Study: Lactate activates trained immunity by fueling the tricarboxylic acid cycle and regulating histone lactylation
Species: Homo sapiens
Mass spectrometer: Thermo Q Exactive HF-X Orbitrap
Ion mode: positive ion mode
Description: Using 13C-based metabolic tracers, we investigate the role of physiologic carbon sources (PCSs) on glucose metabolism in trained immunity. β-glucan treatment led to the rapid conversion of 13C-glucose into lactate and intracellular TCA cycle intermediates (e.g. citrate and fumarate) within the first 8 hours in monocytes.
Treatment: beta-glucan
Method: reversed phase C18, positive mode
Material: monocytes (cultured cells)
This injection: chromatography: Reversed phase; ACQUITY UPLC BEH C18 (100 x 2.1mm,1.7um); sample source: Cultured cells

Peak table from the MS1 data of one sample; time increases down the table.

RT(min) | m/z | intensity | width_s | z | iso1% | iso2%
12.43 | 805.5714 | 1.8e5 | 7 | 2 | 108 | -
12.43 | 786.6530 | 1.6e5 | 13 | 1 | 57 | -
12.43 | 798.0892 | 1.6e5 | 9 | - | - | -
12.43 | 828.5494 | 1.5e5 | 15 | 1 | 71 | -
12.43 | 834.0902 | 1.3e5 | 10 | - | - | -
12.43 | 854.5729 | 6.3e4 | 10 | - | - | -
12.43 | 885.5254 | 6.3e4 | 9 | - | - | -
12.43 | 702.5771 | 4.4e4 | 10 | - | - | -
12.43 | 849.0532 | 3.6e4 | 8 | - | - | -
12.45 | 886.5244 | 1.5e5 | 10 | 1 | 53 | 104
12.45 | 870.5514 | 9.9e4 | 10 | - | - | -
12.45 | 847.5528 | 6.9e4 | 7 | - | - | -
12.45 | 927.5262 | 6.5e4 | 13 | 1 | 59 | -
12.45 | 787.5335 | 5.2e4 | 7 | - | - | -
12.45 | 792.7122 | 3.3e4 | 8 | - | - | -
12.45 | 873.5575 | 3.2e4 | 10 | - | - | -
12.45 | 773.5869 | 3.1e4 | 7 | - | - | -
12.45 | 920.5295 | 2.0e4 | 7 | - | - | -
12.48 | 724.5236 | 1.2e5 | 7 | 1 | 40 | -
12.48 | 821.5869 | 9.1e4 | 15 | - | - | -
12.48 | 844.5667 | 7.3e4 | 8 | 1 | 74 | -
12.48 | 893.5574 | 6.0e4 | 10 | 1 | 71 | -
12.48 | 908.5059 | 5.8e4 | 8 | - | - | -
12.48 | 866.5392 | 5.7e4 | 8 | - | - | -
12.48 | 784.5835 | 5.5e4 | 25 | - | - | -
12.48 | 788.0961 | 4.8e4 | 8 | - | - | -
12.48 | 824.5802 | 4.3e4 | 8 | 2 | 137 | -
12.48 | 962.5124 | 3.7e4 | 8 | 1 | 92 | -
12.48 | 755.6012 | 3.6e4 | 8 | - | - | -
12.48 | 777.6170 | 3.5e4 | 7 | - | - | -
12.48 | 837.0818 | 3.5e4 | 7 | - | - | -
12.48 | 791.5371 | 3.0e4 | 11 | - | - | -
12.48 | 659.5131 | 1.3e4 | 25 | - | - | -
12.51 | 733.6203 | 1.6e5 | 10 | 1 | 41 | 11
12.51 | 844.6191 | 1.6e5 | 7 | 1 | 69 | -
12.51 | 840.0893 | 1.2e5 | 7 | - | - | -
12.51 | 938.5839 | 1.1e5 | 8 | 1 | 54 | -
12.51 | 808.6166 | 8.9e4 | 10 | 1 | 52 | -
12.51 | 886.5702 | 7.3e4 | 8 | - | - | -
12.51 | 643.5290 | 6.4e4 | 8 | - | - | -
12.51 | 732.5511 | 3.9e4 | 8 | - | - | -
12.51 | 764.5210 | 3.5e4 | 27 | - | - | -
12.51 | 792.5159 | 3.4e4 | 15 | 1 | 41 | -
12.51 | 948.5388 | 3.1e4 | 7 | - | - | -
12.51 | 728.5939 | 2.9e4 | 15 | - | - | -
12.51 | 799.6011 | 1.9e4 | 8 | - | - | -
12.51 | 924.5655 | 1.7e4 | 8 | - | - | -
12.51 | 814.4982 | 1.3e4 | 8 | - | - | -
12.54 | 682.5960 | 1.6e5 | 7 | 1 | 33 | -
12.54 | 780.5792 | 1.5e5 | 15 | - | - | -
12.54 | 838.5307 | 1.2e5 | 7 | - | - | -
12.54 | 758.6031 | 1.0e5 | 8 | 1 | 43 | -
12.54 | 686.5699 | 1.0e5 | 10 | - | - | -
12.54 | 796.5211 | 8.1e4 | 6 | - | - | -
12.54 | 653.5483 | 6.2e4 | 8 | - | - | -
12.54 | 780.5520 | 6.0e4 | 16 | - | - | -
12.54 | 785.5886 | 5.2e4 | 13 | - | - | -
12.54 | 663.4530 | 4.6e4 | 29 | - | - | -
12.54 | 950.5410 | 4.4e4 | 15 | - | - | -
12.54 | 687.5513 | 4.3e4 | 8 | - | - | -
12.54 | 831.6331 | 4.0e4 | 10 | 1 | 59 | -
12.54 | 713.5683 | 4.0e4 | 20 | - | - | -
12.54 | 888.6443 | 3.6e4 | 17 | 1 | 54 | -
12.54 | 643.2839 | 3.5e4 | 21 | - | - | -
12.54 | 647.4318 | 3.4e4 | 7 | - | - | -
12.54 | 795.6251 | 3.2e4 | 10 | - | - | -
12.54 | 989.5395 | 2.5e4 | 8 | 1 | 100 | -
12.54 | 929.5126 | 2.3e4 | 10 | - | - | -
12.54 | 669.5442 | 2.2e4 | 8 | - | - | -
12.54 | 803.6703 | 2.2e4 | 8 | - | - | -
12.54 | 757.5534 | 2.2e4 | 7 | - | - | -
12.54 | 850.4873 | 1.9e4 | 7 | - | - | -
12.54 | 853.0967 | 1.6e4 | 10 | - | - | -
12.54 | 732.6072 | 1.6e4 | 10 | - | - | -
12.57 | 758.5676 | 1.9e5 | 16 | - | - | -
12.57 | 830.5675 | 1.1e5 | 16 | 1 | 53 | -
12.57 | 829.6776 | 8.1e4 | 6 | 1 | 39 | -
12.57 | 874.6301 | 7.4e4 | 6 | 1 | 68 | -
12.57 | 814.5343 | 5.3e4 | 11 | - | - | -
12.57 | 806.6032 | 5.0e4 | 6 | - | - | -
12.57 | 806.4764 | 3.1e4 | 6 | - | - | -
12.57 | 852.5494 | 2.7e4 | 6 | - | - | -
12.59 | 804.5497 | 1.5e5 | 7 | 1 | 49 | -
12.59 | 790.5728 | 1.2e5 | 15 | 1 | 55 | -
12.59 | 644.5962 | 1.0e5 | 7 | - | - | -
12.59 | 666.5781 | 8.7e4 | 7 | - | - | -
12.59 | 813.0827 | 7.4e4 | 12 | - | - | -
12.59 | 834.5590 | 6.5e4 | 12 | 1 | 46 | -
12.59 | 943.5727 | 5.7e4 | 7 | - | - | -
12.59 | 958.5220 | 5.0e4 | 10 | - | - | -
12.59 | 821.5486 | 3.7e4 | 6 | - | - | -
12.59 | 864.5963 | 3.3e4 | 6 | 1 | 69 | -
12.59 | 843.5687 | 3.1e4 | 6 | - | - | -
12.59 | 645.2995 | 2.5e4 | 11 | - | - | -
12.59 | 932.5644 | 2.5e4 | 8 | - | - | -
12.59 | 846.5121 | 1.9e4 | 10 | - | - | -
12.59 | 765.5240 | 1.9e4 | 20 | - | - | -
12.59 | 843.5147 | 1.7e4 | 8 | - | - | -
12.62 | 874.5701 | 1.7e5 | 8 | 1 | 63 | 21
12.62 | 793.6172 | 1.5e5 | 8 | - | - | -
